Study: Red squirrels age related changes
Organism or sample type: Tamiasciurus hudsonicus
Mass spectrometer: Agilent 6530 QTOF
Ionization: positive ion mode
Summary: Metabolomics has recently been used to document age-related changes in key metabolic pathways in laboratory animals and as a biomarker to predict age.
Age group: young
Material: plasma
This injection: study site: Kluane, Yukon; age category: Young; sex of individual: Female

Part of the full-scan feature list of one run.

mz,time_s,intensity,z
301.109,359,2.1e4,1
197.116,408,8.5e4,1
305.166,421,4.4e5,1
247.123,421,5.3e4,1
283.134,454,2.6e4,1
329.140,454,1.7e4,1
147.058,469,3.6e4,1
182.565,519,1.9e4,-
539.193,520,2.2e4,2
329.139,520,7.3e5,1
715.274,520,4.9e5,1
283.134,520,3.8e5,1
311.129,520,3.3e5,1
369.132,520,2.2e5,1
285.149,520,1.9e5,1
364.176,520,1.2e5,1
267.139,520,1.1e5,1
343.155,520,5.4e4,1
712.263,520,5.0e4,2
239.144,520,4.4e4,1
265.123,520,2.7e4,1
366.128,521,1.9e4,1
299.165,521,1.3e4,1
561.397,525,1.3e4,1
517.371,525,1.3e4,1
922.010,526,1.8e5,1
121.051,526,1.3e5,1
303.160,545,5.4e4,1
366.192,545,2.8e4,1
285.149,545,2.3e4,1
719.306,545,1.4e4,1
331.155,545,8.2e4,1
371.148,545,4.0e4,1
175.065,559,1.4e4,1
185.115,614,8.2e4,1
163.133,614,2.6e4,1
229.142,624,2.1e4,1
229.142,632,1.8e4,1
223.095,669,2.9e4,-
217.048,679,2.1e4,1
299.111,770,2.3e4,1
258.090,783,2.1e4,1
133.065,824,3.0e4,1
339.092,824,2.7e4,1
230.049,824,2.6e4,1
246.022,824,2.4e4,1
380.118,824,2.4e4,1
151.076,824,2.3e4,1
277.042,824,1.5e4,1
190.563,824,1.3e4,2
363.218,842,2.0e4,1
211.131,843,4.2e4,-
163.112,867,1.3e4,1
265.107,878,1.9e4,1
265.106,889,2.0e4,-
213.147,890,3.0e4,-
192.139,891,2.6e4,1
245.079,910,1.7e4,1
158.154,927,2.6e4,1
179.107,943,5.3e4,1
277.142,956,5.1e4,1
255.160,956,3.4e4,1
266.173,961,1.3e4,1
172.977,977,1.4e4,-
228.196,979,1.6e4,1
282.204,979,1.5e4,1
409.163,999,2.7e4,1
387.181,999,1.5e4,1
223.167,1009,1.4e4,-
175.112,1010,2.4e4,1
141.959,1036,4.4e4,-
333.168,1049,1.8e4,1
223.167,1049,1.6e4,1
311.186,1049,1.5e4,1
195.103,1053,2.9e5,1
167.070,1053,3.7e4,1
158.055,1053,1.6e4,2
290.270,1057,1.4e4,1
239.163,1089,3.4e4,1
337.106,1100,6.3e4,1
239.162,1100,1.4e4,1
437.196,1115,2.7e5,1
432.239,1115,6.3e4,1
415.213,1116,1.5e5,1
851.399,1116,2.1e4,1
249.183,1142,3.4e4,1
191.180,1142,1.5e4,1
519.329,1145,1.5e4,1
343.296,1153,1.3e4,1
249.183,1157,3.1e4,1
299.162,1163,1.3e4,1
461.216,1166,1.4e4,1
418.317,1166,1.3e4,1
333.205,1179,1.6e4,1
445.332,1181,9.0e4,1
503.335,1181,6.2e4,1
158.998,1185,1.4e4,-
277.181,1186,1.4e4,1
235.170,1192,2.1e4,1
481.354,1202,6.9e5,1
503.336,1202,2.5e5,1
983.681,1202,1.7e5,1
565.306,1202,3.5e4,1
961.698,1202,2.6e4,1
606.332,1202,1.4e4,1
445.332,1202,1.3e4,1
351.216,1202,3.0e4,1
311.222,1209,2.0e4,1
293.212,1209,1.8e4,1
259.191,1212,1.5e4,1
281.174,1213,9.7e4,1
129.054,1213,1.3e4,1
249.185,1214,1.3e4,1
333.205,1214,5.0e4,1
335.221,1215,6.6e4,1
243.136,1227,1.8e4,1
365.137,1237,2.7e4,1
333.206,1246,1.3e4,1
301.142,1249,1.2e5,1
279.161,1249,2.7e4,1
267.174,1252,2.1e4,1
289.155,1252,3.2e4,1
335.127,1253,7.1e4,1
313.144,1253,1.5e4,1
301.142,1258,1.4e5,1
279.163,1258,2.9e4,1
205.086,1258,1.6e4,1
149.023,1258,1.4e4,1
333.204,1271,3.1e4,1
293.210,1274,3.6e4,1
265.178,1277,1.6e4,1
269.209,1288,5.5e4,1
565.265,1289,2.0e4,1
293.209,1294,1.3e4,1
313.236,1295,4.3e4,1
335.219,1295,1.8e4,-
349.236,1295,1.5e4,1
426.358,1295,1.9e4,1
319.225,1296,7.0e4,1
295.227,1296,6.8e4,1
279.232,1296,5.8e4,1
317.210,1296,1.3e5,1
468.310,1299,1.3e4,1
357.262,1299,2.6e4,1
577.267,1299,1.3e4,1
317.210,1302,1.2e5,1
295.227,1302,6.2e4,1
277.216,1302,1.3e4,1
335.221,1302,3.2e4,1
322.272,1302,1.3e4,-
401.287,1303,1.4e4,-
84.960,1305,4.0e4,-
125.987,1306,1.1e5,-
143.960,1306,2.3e4,-
309.205,1307,3.3e5,1
199.169,1307,4.0e4,1
111.117,1307,2.3e4,1
184.986,1307,2.2e4,1
287.223,1308,1.3e4,1
321.240,1310,2.1e4,-
303.232,1310,1.4e4,-
343.225,1310,3.3e4,1
380.257,1310,2.7e4,1
338.265,1310,1.3e4,-
280.160,1311,1.7e4,-
339.159,1311,1.5e4,1
385.203,1312,2.8e5,1
363.221,1312,2.0e5,1
518.324,1312,1.8e4,1
201.088,1312,1.6e4,2
337.235,1312,1.3e4,-
289.243,1315,2.3e4,1
779.424,1315,1.3e6,1
401.252,1315,1.3e6,1
379.271,1315,1.1e6,1
396.297,1315,3.1e5,1
587.331,1315,1.0e5,2
211.087,1315,7.0e4,1
193.076,1315,6.2e4,1
417.218,1315,5.9e4,1
795.386,1315,5.8e4,1
776.413,1315,4.3e4,2
398.263,1315,3.8e4,1
121.051,1315,3.6e4,1
801.402,1315,3.5e4,1
361.262,1315,3.5e4,1
596.316,1315,3.4e4,2
813.357,1315,3.2e4,1
811.355,1315,2.0e4,1
398.745,1315,1.6e4,1
810.352,1315,1.5e4,-
473.268,1315,1.5e4,-
595.317,1315,1.5e4,2
494.372,1316,2.8e4,1
476.212,1316,1.7e4,1
209.145,1316,2.4e4,-
321.299,1317,1.3e4,-
357.225,1319,1.7e4,1
84.960,1319,3.8e4,-
297.242,1319,1.7e4,1
520.342,1321,3.4e5,1
542.323,1321,1.2e5,1
279.648,1321,4.6e4,2
341.265,1321,1.5e4,1
319.225,1322,6.7e4,1
279.232,1322,1.3e4,-
544.340,1322,7.8e4,1
482.326,1322,5.3e4,1
478.294,1322,3.8e4,1
566.321,1322,2.2e4,1
504.307,1322,1.8e4,1
291.647,1322,1.4e4,1
343.193,1323,9.5e4,1
338.237,1323,1.5e4,1
502.294,1324,2.8e4,1
385.293,1324,2.7e4,1
387.220,1324,1.6e4,1
125.986,1325,1.0e5,-
141.959,1325,2.0e4,-
416.374,1325,2.0e4,1
429.320,1326,1.0e5,1
424.364,1326,1.3e4,1
321.241,1326,9.9e4,1
281.248,1326,2.6e4,1
473.346,1327,1.4e5,1
468.391,1327,3.4e4,1
451.363,1327,1.3e4,1
295.189,1327,4.4e4,-
542.324,1328,5.3e5,1
279.648,1328,1.1e5,2
517.373,1328,8.1e4,-
539.315,1328,6.1e4,2
512.417,1328,2.7e4,1
288.634,1328,2.6e4,2
798.979,1328,1.8e4,2
287.634,1328,1.6e4,2
520.342,1329,1.8e6,1
551.314,1329,2.4e4,2
548.302,1329,2.0e4,2
544.341,1329,3.6e5,1
566.323,1329,8.9e4,1
561.398,1329,3.3e4,1
568.338,1329,2.6e4,1
291.648,1330,2.2e4,2
478.294,1330,7.5e4,1
502.296,1330,2.5e4,-
500.277,1330,1.7e4,1
496.341,1331,3.4e5,1
518.324,1331,1.4e5,1
267.648,1331,3.3e4,2
283.262,1331,1.5e4,1
690.397,1331,1.5e4,1
668.413,1331,1.3e4,1
323.256,1332,3.6e4,1
357.208,1333,3.5e4,1
401.232,1333,2.3e4,-
463.304,1333,1.3e4,1
415.214,1333,6.1e4,1
281.210,1334,2.4e5,1
507.329,1334,1.5e4,-
169.604,1334,1.5e4,2
551.357,1335,1.4e4,1
595.381,1335,1.3e4,-
639.407,1336,1.3e4,1
321.241,1336,3.8e4,1
650.403,1336,2.5e4,1
672.385,1336,1.6e4,1
337.236,1337,1.5e4,1
632.354,1338,1.7e4,1
518.323,1338,6.3e5,1
267.648,1338,1.2e5,2
515.313,1338,8.5e4,2
610.371,1338,3.9e4,1
762.977,1338,2.9e4,2
276.634,1338,2.4e4,2
524.801,1338,1.6e4,1
496.341,1339,2.1e6,1
991.674,1339,3.4e5,1
297.148,1339,1.9e4,2
525.300,1339,1.7e4,2
765.986,1339,1.5e4,2
522.356,1340,1.8e5,1
454.293,1340,1.4e4,1
544.337,1340,5.3e4,1
580.359,1340,4.1e4,-
546.355,1341,4.5e4,1
634.369,1341,2.2e4,1
568.336,1341,2.2e4,1
480.309,1341,1.5e4,-
297.241,1341,1.3e4,-
281.210,1341,2.9e4,-
594.377,1342,1.5e5,1
648.386,1342,9.0e4,1
616.359,1342,2.2e4,1
341.267,1342,1.9e4,1
316.665,1342,1.5e4,-
376.319,1343,1.5e4,-
697.324,1343,3.0e4,-
385.293,1343,2.2e4,1
570.355,1343,1.7e4,-
690.399,1343,1.5e4,1
681.332,1343,1.3e4,-
704.412,1344,3.5e4,1
682.427,1344,2.5e4,1
374.303,1344,2.0e4,-
636.389,1345,1.9e4,1
429.316,1345,1.6e4,1
343.192,1345,1.6e4,1
473.344,1345,1.6e4,1
522.356,1346,1.5e6,1
544.338,1346,5.3e5,1
280.655,1346,1.1e5,2
541.328,1346,5.9e4,2
289.642,1346,3.3e4,2
550.315,1346,2.2e4,2
290.640,1346,1.5e4,2
801.999,1346,1.4e4,2
288.641,1346,1.3e4,2
517.372,1346,1.3e4,-
480.310,1347,5.8e4,1
354.410,1347,2.5e4,1
502.292,1347,1.5e4,1
620.393,1348,5.4e4,1
674.408,1349,4.1e4,1
644.388,1349,1.3e4,1
351.252,1349,1.5e4,1
385.240,1350,3.5e4,1
369.188,1350,1.5e4,-
267.164,1350,1.3e4,-
367.192,1350,3.5e4,-
307.227,1350,3.4e4,-
730.430,1350,2.5e4,1
708.444,1350,1.3e4,1
642.375,1351,2.1e4,1
728.444,1351,1.3e4,1
510.357,1351,1.1e5,1
532.339,1351,7.0e4,1
377.268,1351,6.5e4,1
337.241,1351,1.8e4,1
274.656,1351,1.3e4,2
636.421,1353,2.5e4,1
690.431,1353,2.2e4,1
548.372,1353,2.5e4,-
570.354,1353,1.6e4,1
666.435,1354,2.8e4,1
688.418,1354,2.8e4,1
852.535,1354,1.7e4,1
682.416,1354,1.4e4,-
279.232,1355,4.4e4,1
718.428,1355,3.4e4,1
696.444,1355,2.5e4,1
668.395,1355,2.3e4,1
335.153,1355,2.2e4,1
317.180,1355,2.1e4,1
524.372,1356,1.8e5,1
546.354,1356,8.8e4,1
854.549,1356,2.2e4,1
281.663,1356,1.8e4,2
650.439,1357,8.0e4,1
704.447,1357,6.5e4,1
672.419,1357,3.1e4,1
700.418,1357,2.4e4,1
850.523,1357,1.3e4,1
678.435,1358,3.0e4,1
682.406,1358,2.6e4,1
692.439,1358,1.7e4,1
714.429,1358,1.4e4,1
662.427,1358,1.3e4,-
694.429,1359,3.5e4,1
508.377,1359,2.8e4,1
716.429,1359,2.2e4,1
624.388,1359,1.4e4,1
530.358,1359,1.4e4,-
638.405,1359,1.1e5,1
660.395,1359,7.7e4,1
282.279,1359,1.9e4,-
353.266,1359,1.8e4,-
338.680,1359,1.5e4,2
321.241,1360,4.2e4,1
730.457,1360,1.8e4,1
662.416,1361,2.6e4,-
608.390,1361,3.9e4,1
524.371,1362,1.4e6,1
546.354,1362,4.4e5,1
281.663,1362,7.9e4,2
543.343,1362,3.9e4,2
290.649,1362,2.0e4,2
552.329,1362,1.7e4,2
311.163,1362,1.4e4,2
482.324,1362,3.0e4,1
622.408,1363,1.7e5,1
808.569,1363,8.4e4,1
676.425,1363,7.6e4,1
644.391,1363,1.5e4,1
824.560,1363,1.4e4,1
830.551,1363,8.4e4,1
423.762,1363,1.5e4,2
710.458,1364,5.7e4,1
732.444,1365,7.6e4,1
379.283,1365,6.5e4,1
